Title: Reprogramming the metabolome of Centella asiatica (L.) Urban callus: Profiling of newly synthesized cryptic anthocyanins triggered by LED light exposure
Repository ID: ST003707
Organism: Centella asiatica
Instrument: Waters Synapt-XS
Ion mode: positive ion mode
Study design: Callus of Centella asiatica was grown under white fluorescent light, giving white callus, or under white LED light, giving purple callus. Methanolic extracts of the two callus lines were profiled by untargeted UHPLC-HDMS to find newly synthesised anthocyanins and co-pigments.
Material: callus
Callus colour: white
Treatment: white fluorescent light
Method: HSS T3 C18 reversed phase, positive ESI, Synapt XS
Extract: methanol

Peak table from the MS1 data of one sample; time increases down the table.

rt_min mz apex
9.41 360.240 3.0e2
9.41 245.080 2.6e2
9.41 187.075 2.4e2
9.41 430.198 4.2e2
9.41 158.074 4.2e2
9.41 265.596 3.3e2
9.41 579.177 3.2e2
9.41 195.081 5.6e2
9.41 407.104 4.0e2
9.42 432.161 4.2e2
9.42 224.145 4.0e2
9.42 149.071 3.5e2
9.42 368.138 3.0e2
9.42 398.222 2.9e2
9.43 408.214 3.4e2
9.43 430.203 3.2e2
9.44 227.157 7.4e2
9.44 403.192 6.6e2
9.44 409.139 4.4e2
9.44 408.220 3.6e2
9.45 537.153 3.1e2
9.45 209.144 2.8e2
9.45 459.220 2.6e2
9.45 409.149 3.9e2
9.45 527.222 3.6e2
9.45 837.215 3.0e2
9.45 579.183 3.0e2
9.45 489.212 2.9e2
9.45 527.213 3.4e2
9.46 404.190 4.5e2
9.46 227.191 2.8e2
9.46 579.202 2.8e2
9.46 489.222 2.5e2
9.46 741.284 4.4e2
9.46 282.118 3.0e2
9.47 199.197 3.0e2
9.47 537.164 2.8e2
9.48 247.191 2.4e2
9.48 171.162 3.4e2
9.48 322.202 4.2e2
